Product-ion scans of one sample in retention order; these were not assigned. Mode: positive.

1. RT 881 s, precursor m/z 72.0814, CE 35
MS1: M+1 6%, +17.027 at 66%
72.0814 , 100

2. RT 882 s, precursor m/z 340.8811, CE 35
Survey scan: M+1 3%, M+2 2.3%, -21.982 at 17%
128.9536 , 100
234.9180 , 3

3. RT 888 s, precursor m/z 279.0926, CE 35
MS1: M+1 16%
149.0235 , 17
219.0573 , 34
241.9362 , 4
279.0930 , 100

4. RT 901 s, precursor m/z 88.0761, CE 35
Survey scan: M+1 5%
58.2467 , 1
60.1878 , 1
70.0658 , 24
77.3531 , 1
88.0762 , 100

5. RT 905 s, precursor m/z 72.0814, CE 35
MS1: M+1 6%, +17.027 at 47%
72.0814 , 100

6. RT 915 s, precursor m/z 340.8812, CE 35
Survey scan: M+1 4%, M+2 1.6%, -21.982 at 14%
128.9535 , 100
234.9172 , 3

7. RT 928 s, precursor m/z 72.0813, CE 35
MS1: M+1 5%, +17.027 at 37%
72.0452 , 1
72.0814 , 100

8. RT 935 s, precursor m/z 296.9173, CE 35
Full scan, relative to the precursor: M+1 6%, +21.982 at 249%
60.0945 , 7
78.6388 , 7
81.9168 , 7
82.8055 , 7
85.7987 , 9
107.7191 , 8
128.9536 , 100

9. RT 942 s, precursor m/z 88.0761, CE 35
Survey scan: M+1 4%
52.9993 , 1
70.0658 , 22
88.0762 , 100

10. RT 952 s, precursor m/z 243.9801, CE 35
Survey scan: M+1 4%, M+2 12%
51.3510 , 66
56.0424 , 74
60.7009 , 73
74.0191 , 73
85.9684 , 76
107.7856 , 87
114.6577 , 81
117.5386 , 85
122.6037 , 100

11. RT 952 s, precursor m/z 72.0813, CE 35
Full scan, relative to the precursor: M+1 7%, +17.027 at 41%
72.0450 , 1
72.0814 , 100

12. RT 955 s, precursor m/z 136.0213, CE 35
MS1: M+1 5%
52.9074 , 3
64.0287 , 4
136.0215 , 100

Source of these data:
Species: Mus musculus
MS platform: Thermo Q Exactive Orbitrap
Run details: method: HILIC, polarity switching, 13C-glucose tracing; material: placenta; genotype: wild type; chromatography: HILIC; SeQuant ZIC-HILIC (150 x 2.1mm,5um)
Dataset: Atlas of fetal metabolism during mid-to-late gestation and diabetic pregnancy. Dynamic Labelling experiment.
